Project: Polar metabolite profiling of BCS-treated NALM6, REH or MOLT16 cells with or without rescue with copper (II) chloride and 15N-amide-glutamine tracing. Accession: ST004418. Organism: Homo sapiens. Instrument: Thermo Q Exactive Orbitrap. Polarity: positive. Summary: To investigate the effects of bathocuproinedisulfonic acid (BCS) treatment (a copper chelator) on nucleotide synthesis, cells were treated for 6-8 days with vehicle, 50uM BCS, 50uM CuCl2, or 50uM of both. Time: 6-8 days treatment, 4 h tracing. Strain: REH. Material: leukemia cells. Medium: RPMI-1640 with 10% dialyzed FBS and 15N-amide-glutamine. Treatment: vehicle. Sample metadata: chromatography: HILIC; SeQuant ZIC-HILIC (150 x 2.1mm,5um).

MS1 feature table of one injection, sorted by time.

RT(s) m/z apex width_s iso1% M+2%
282 87.092 5.0e5 7 - -
282 119.082 2.0e5 13 - -
282 414.222 1.3e5 39 - -
282 309.226 1.1e5 25 - -
282 293.069 9.3e4 22 - -
282 178.159 8.6e4 71 - -
282 415.037 8.1e4 16 - -
283 225.069 3.8e5 29 - -
283 211.054 2.8e5 71 - -
283 307.048 2.3e5 39 - -
283 298.048 2.2e5 32 - -
283 518.044 1.4e5 25 - -
283 321.064 1.4e5 41 - -
283 135.067 1.3e5 28 - -
283 453.016 1.3e5 46 - -
283 223.119 1.2e5 13 - -
283 196.108 1.0e5 28 - -
283 123.092 9.9e4 23 - -
283 224.114 8.9e4 17 - -
283 221.103 8.8e4 20 - -
283 792.965 8.8e4 15 - -
283 304.050 7.9e4 17 - -
285 170.093 3.0e5 36 - -
285 180.066 1.6e5 25 - -
285 467.032 1.2e5 41 - -
285 200.184 1.1e5 94 - -
285 126.074 9.5e4 9 - -
285 300.063 8.2e4 32 - -
286 201.087 6.4e5 45 - -
286 319.019 4.4e5 135 - -
286 121.084 2.9e5 28 - -
286 124.082 1.5e5 20 - -
286 245.095 1.4e5 73 - -
286 323.043 1.0e5 16 - -
286 135.055 9.7e4 75 - -
286 312.114 8.7e4 22 - -
286 199.119 8.5e4 13 - -
286 90.218 7.1e4 19 - -
288 243.043 1.6e5 61 - -
288 572.084 9.9e4 28 - -
